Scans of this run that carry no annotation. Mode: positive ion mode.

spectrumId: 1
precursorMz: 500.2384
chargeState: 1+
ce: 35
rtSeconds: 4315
data:
  263.2943: 102
  298.6978: 183
  312.1749: 363
  324.2372: 170
  387.1629: 483
  422.4727: 366
  434.3835: 233
  439.4740: 70
  456.1451: 999
  457.5399: 708
  459.0952: 63
  463.4304: 58
  465.0434: 126
  469.4515: 820
  485.1745: 330
  486.1568: 86

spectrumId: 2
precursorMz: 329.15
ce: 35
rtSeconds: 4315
data:
  297.1409: 999

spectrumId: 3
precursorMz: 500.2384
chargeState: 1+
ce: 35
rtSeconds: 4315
data:
  168.1664: 76
  253.2968: 80
  255.2517: 131
  295.1493: 65
  303.1745: 135
  309.1831: 395
  318.2916: 88
  344.4265: 155
  348.9849: 207
  351.0469: 108
  364.3887: 112
  371.2847: 52
  387.3954: 162
  388.2070: 64
  396.2821: 268
  415.1767: 195
  417.1888: 223
  422.4146: 92
  426.3099: 136
  430.4752: 240
  439.9663: 88
  440.6785: 335
  441.3750: 786
  455.3310: 175
  457.0802: 538
  459.1131: 247
  464.9070: 684
  466.0498: 119
  470.3832: 431
  472.7491: 159
  473.5670: 137
  482.4330: 442
  483.2270: 914
  484.4301: 815
  488.6801: 999
  492.1253: 72

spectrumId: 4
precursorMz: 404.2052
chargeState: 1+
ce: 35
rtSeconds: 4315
data:
  266.9612: 35
  297.2853: 36
  333.7798: 51
  337.2824: 86
  340.1844: 57
  341.3823: 54
  355.1185: 393
  357.2034: 52
  358.1766: 163
  373.1637: 56
  385.9952: 175
  387.0435: 999

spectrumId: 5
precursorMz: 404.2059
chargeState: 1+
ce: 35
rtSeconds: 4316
data:
  313.1906: 41
  337.3008: 98
  340.4170: 49
  344.2296: 33
  355.1618: 199
  358.1515: 105
  387.0064: 999

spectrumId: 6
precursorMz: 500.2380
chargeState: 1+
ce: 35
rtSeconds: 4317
data:
  183.9009: 119
  228.0430: 88
  231.0200: 388
  281.1581: 150
  301.8732: 136
  309.9586: 630
  322.0836: 107
  325.2283: 100
  337.3100: 112
  342.4174: 97
  357.1873: 273
  367.3888: 135
  369.2399: 125
  371.4386: 227
  375.1623: 149
  384.7979: 171
  387.0263: 491
  388.1873: 736
  391.1115: 95
  426.8921: 212
  430.2129: 496
  431.6672: 222
  437.1356: 250
  447.1221: 167
  456.3445: 233
  457.3921: 397
  463.4248: 180
  465.2730: 290
  469.1834: 412
  471.4899: 89
  472.2518: 89
  474.3128: 473
  477.9247: 387
  480.8331: 387
  482.3293: 307
  483.3923: 999

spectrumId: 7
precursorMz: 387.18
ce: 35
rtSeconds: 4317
data:
  113.9136: 83
  118.8968: 82
  126.9340: 60
  136.8782: 43
  144.9390: 74
  167.0344: 58
  181.1603: 70
  200.9601: 47
  202.1490: 80
  205.0942: 44
  212.1961: 31
  223.1352: 45
  226.2195: 36
  233.0383: 230
  245.0460: 49
  255.2422: 34
  263.0593: 637
  265.1646: 263
  271.1133: 34
  274.0984: 999
  281.0930: 770
  283.1874: 67
  295.2924: 51
  301.2498: 44
  302.1857: 36
  327.2707: 137
  336.9333: 125
  341.2173: 79
  343.3944: 34
  345.2301: 51
  351.2939: 92
  355.0721: 156
  356.2967: 64
  369.2361: 438
  377.8499: 32
  380.1528: 51

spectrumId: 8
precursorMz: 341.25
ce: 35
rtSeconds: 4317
data:
  247.2971: 51
  305.3243: 56
  313.1537: 42
  322.7635: 118
  323.3879: 999

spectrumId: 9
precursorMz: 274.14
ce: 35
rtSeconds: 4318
data:
  97.9221: 99
  135.0122: 999
  137.8644: 32
  161.0260: 445
  163.0796: 49
  173.1874: 62
  175.0775: 136
  185.0591: 115
  203.0546: 726
  205.0530: 202
  227.2758: 30
  232.1290: 38

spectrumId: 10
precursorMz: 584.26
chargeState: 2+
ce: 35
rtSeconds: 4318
data:
  251.1775: 52
  283.1643: 86
  284.1456: 32
  343.2134: 999
  344.2700: 217
  402.2622: 95
  403.3298: 39
  415.3801: 42
  555.3468: 56
  565.3581: 179
  566.3884: 386
  567.3583: 139
  568.3358: 199
  569.3150: 75

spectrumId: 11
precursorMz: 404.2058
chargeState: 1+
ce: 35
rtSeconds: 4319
data:
  337.1464: 61
  340.2416: 41
  341.2813: 35
  354.7023: 32
  355.3139: 116
  358.2090: 78
  372.9198: 37
  386.4010: 239
  387.1966: 999

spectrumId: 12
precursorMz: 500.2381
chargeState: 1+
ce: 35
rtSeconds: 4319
data:
  218.7960: 92
  248.8154: 399
  274.9247: 148
  297.3336: 69
  308.2173: 430
  310.1885: 268
  321.3000: 460
  329.2538: 284
  334.3894: 117
  341.2273: 221
  383.1364: 170
  388.2324: 536
  392.3998: 68
  409.4602: 545
  412.1979: 526
  416.3699: 515
  425.3120: 71
  427.4866: 223
  441.4375: 904
  457.4104: 355
  465.4106: 191
  466.3427: 375
  469.0280: 85
  482.2212: 305
  483.2773: 999
  484.0555: 250
  485.2536: 448

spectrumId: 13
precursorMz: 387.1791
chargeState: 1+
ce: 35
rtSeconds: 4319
data:
  113.8647: 73
  118.9174: 134
  126.9451: 134
  145.0025: 132
  184.9772: 57
  201.2004: 33
  203.0890: 68
  214.1963: 42
  223.0839: 62
  232.9091: 178
  245.1975: 125
  263.0512: 391
  265.2081: 384
  274.1451: 665
  281.0370: 999
  295.2174: 65
  301.2062: 56
  327.1013: 56
  329.2520: 68
  340.3954: 52
  341.2112: 33
  343.1064: 44
  355.1787: 142
  356.8475: 36
  360.6876: 45
  369.1203: 520
  371.1307: 35

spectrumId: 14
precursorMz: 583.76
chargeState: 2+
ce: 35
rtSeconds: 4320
data:
  251.2214: 52
  283.1017: 66
  284.1873: 33
  343.1805: 999
  344.1640: 185
  402.2294: 72
  417.3336: 32
  523.4227: 42
  539.4173: 39
  555.3956: 51
  565.3219: 169
  566.3616: 363
  567.4213: 116
  568.3405: 160
  569.2690: 60

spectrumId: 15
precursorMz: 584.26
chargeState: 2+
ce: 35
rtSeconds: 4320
data:
  251.1818: 72
  283.2058: 58
  343.2078: 999
  344.2223: 226
  402.2601: 49
  415.3348: 33
  417.4037: 32
  523.3143: 38
  555.3660: 45
  565.3238: 138
  566.3798: 381
  567.3430: 127
  568.3397: 189
  569.3603: 64

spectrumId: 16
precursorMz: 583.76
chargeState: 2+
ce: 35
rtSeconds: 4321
data:
  251.2100: 44
  283.1827: 87
  284.1251: 31
  343.1424: 999
  344.2493: 202
  402.3415: 43
  415.2670: 36
  417.3708: 35
  555.3539: 57
  565.3304: 154
  566.3797: 426
  567.4369: 127
  568.3728: 142
  569.2927: 89

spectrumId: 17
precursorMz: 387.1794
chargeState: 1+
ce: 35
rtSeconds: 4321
data:
  114.1116: 116
  118.9037: 94
  126.9339: 235
  144.8944: 124
  202.1474: 31
  211.2216: 31
  223.0617: 48
  233.0410: 229
  235.1159: 55
  245.0863: 167
  262.9796: 572
  265.0001: 247
  274.2130: 803
  281.0595: 999
  283.0044: 34
  301.1411: 61
  327.2922: 33
  343.1396: 30
  351.3058: 42
  358.2654: 44
  369.3606: 212
  371.2712: 36
  378.0769: 32

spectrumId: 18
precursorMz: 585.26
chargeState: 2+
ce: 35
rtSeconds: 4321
data:
  251.1344: 66
  252.1342: 77
  283.1172: 90
  284.1512: 78
  285.2408: 35
  343.1732: 957
  344.2054: 999
  345.2024: 211
  402.4012: 34
  403.3145: 65
  416.3150: 67
  417.3674: 52
  418.2917: 55
  524.4561: 41
  540.3484: 56
  556.3566: 98
  566.3352: 356
  567.3518: 669
  568.4654: 204
  569.3881: 344
  570.3436: 99

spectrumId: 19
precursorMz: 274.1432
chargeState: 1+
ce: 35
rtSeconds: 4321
data:
  97.9584: 74
  130.8969: 47
  135.0101: 999
  139.0472: 34
  152.0247: 31
  161.0448: 249
  173.0134: 78
  175.0629: 78
  203.0950: 552
  205.0800: 59
  256.2615: 80

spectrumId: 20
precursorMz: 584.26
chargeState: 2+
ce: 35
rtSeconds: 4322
data:
  251.1251: 55
  283.1594: 68
  343.1744: 999
  344.1949: 233
  402.3045: 37
  415.2661: 38
  417.2772: 30
  539.3154: 32
  555.3614: 61
  565.3499: 159
  566.3821: 369
  567.3357: 167
  568.3694: 179
  569.3851: 67

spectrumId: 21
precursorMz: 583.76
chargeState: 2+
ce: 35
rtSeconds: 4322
data:
  251.1674: 50
  283.1219: 83
  343.2015: 999
  344.2430: 188
  402.3166: 31
  415.3196: 35
  417.4150: 31
  555.3445: 55
  565.3214: 156
  566.3596: 370
  567.3755: 119
  568.3160: 163
  569.3944: 74

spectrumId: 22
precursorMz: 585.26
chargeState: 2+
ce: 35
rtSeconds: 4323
data:
  251.1734: 42
  252.2421: 40
  283.1546: 67
  284.2651: 62
  343.1678: 911
  344.2316: 999
  345.2863: 189
  403.3929: 42
  416.3241: 43
  417.2377: 37
  418.3048: 54
  419.3606: 33
  524.3609: 37
  540.4106: 53
  556.3921: 78
  565.7823: 84
  566.3889: 333
  567.3393: 559
  568.3145: 220
  569.3246: 269
  570.3528: 119

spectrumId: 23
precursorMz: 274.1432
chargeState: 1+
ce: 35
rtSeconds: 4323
data:
  97.9638: 39
  124.1379: 30
  134.9100: 999
  144.9656: 39
  152.1017: 34
  161.0639: 253
  172.8978: 56
  175.0165: 69
  203.0681: 558
  205.0444: 92
  256.0624: 49

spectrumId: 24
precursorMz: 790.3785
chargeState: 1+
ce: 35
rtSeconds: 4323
data:
  377.3425: 172
  475.1932: 999
  486.5692: 118
  494.3433: 168
  581.4828: 199
  582.1995: 132
  583.5422: 333
  598.3124: 168
  599.4565: 49
  603.7711: 256
  625.5782: 309
  637.5040: 74
  643.5874: 163
  650.5118: 574
  655.5627: 124
  660.8240: 244
  672.1816: 139
  674.2186: 538
  684.6508: 412
  691.9090: 447
  705.3914: 300
  737.0916: 153
  746.1342: 320
  751.9001: 84
  754.7150: 465
  770.1224: 79
  772.4232: 380
  775.8930: 132

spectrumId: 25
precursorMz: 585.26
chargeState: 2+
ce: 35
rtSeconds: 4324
data:
  251.1421: 58
  252.2125: 46
  283.1540: 73
  284.2227: 91
  343.2623: 999
  344.1968: 975
  345.2501: 200
  403.3033: 40
  415.2391: 46
  416.3027: 66
  417.2921: 60
  418.3348: 69
  419.3811: 35
  524.4846: 41
  540.4982: 51
  556.3630: 85
  566.3790: 314
  567.3317: 539
  568.3718: 272
  569.3426: 303
  570.3348: 111

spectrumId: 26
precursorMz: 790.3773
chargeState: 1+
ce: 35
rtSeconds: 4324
data:
  331.0666: 54
  372.2625: 69
  399.2316: 223
  429.2409: 31
  550.7244: 39
  579.3725: 58
  582.3956: 159
  583.3481: 327
  584.0051: 46
  608.6685: 51
  614.6459: 136
  621.7637: 36
  628.4068: 153
  636.1887: 115
  643.0622: 95
  649.3806: 41
  667.2026: 156
  678.5121: 46
  686.2885: 48
  704.5036: 293
  712.3867: 63
  714.0250: 105
  720.2550: 57
  727.4526: 118
  732.0091: 174
  752.1833: 210
  754.2056: 161
  758.3102: 215
  763.3599: 184
  771.7327: 190
  772.6807: 999

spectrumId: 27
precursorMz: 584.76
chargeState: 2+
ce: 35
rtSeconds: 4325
data:
  251.1978: 50
  252.2527: 39
  283.1950: 59
  284.2175: 53
  343.1902: 999
  344.1906: 767
  345.2003: 97
  403.3325: 32
  415.2996: 43
  416.3450: 40
  417.3187: 45
  418.3111: 38
  510.5986: 35
  524.4469: 33
  540.4495: 35
  555.3873: 44
  556.3298: 59
  565.3041: 67
  566.3615: 378
  567.3692: 411
  568.4028: 187
  569.3519: 195
  570.4544: 47

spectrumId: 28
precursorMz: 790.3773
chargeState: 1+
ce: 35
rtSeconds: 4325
data:
  334.3710: 54
  344.6522: 120
  456.6724: 57
  526.0948: 185
  529.1101: 164
  569.3098: 117
  571.1722: 91
  599.3049: 318
  648.8665: 188
  650.3392: 527
  662.6606: 36
  680.4843: 40
  691.5264: 115
  693.6285: 130
  716.1578: 140
  740.8848: 238
  744.1085: 155
  754.6537: 578
  757.6036: 102
  758.4371: 112
  759.3305: 956
  760.0646: 51
  763.8365: 199
  772.5110: 999
  773.5309: 411
  782.2617: 169
  788.7880: 268

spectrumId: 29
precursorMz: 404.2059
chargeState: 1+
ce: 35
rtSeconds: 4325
data:
  203.1381: 41
  377.2151: 66
  387.3292: 218
  388.1570: 999
  389.9772: 46

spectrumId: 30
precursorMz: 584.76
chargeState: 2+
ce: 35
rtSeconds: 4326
data:
  251.2521: 59
  252.1369: 42
  283.2169: 81
  284.2305: 57
  343.2386: 999
  344.2151: 624
  345.2908: 78
  415.2513: 39
  416.3688: 41
  417.3290: 47
  418.2668: 31
  555.4447: 32
  556.4692: 61
  565.5659: 94
  566.3889: 374
  567.3364: 405
  568.3489: 183
  569.3694: 180
  570.4572: 32

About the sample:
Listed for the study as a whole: food metagenome, blank sample
Acquired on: LTQ-FT (Thermo Fisher Scientific)
Sample: organism: food metagenome; food: Pork sausage Vienna
Project: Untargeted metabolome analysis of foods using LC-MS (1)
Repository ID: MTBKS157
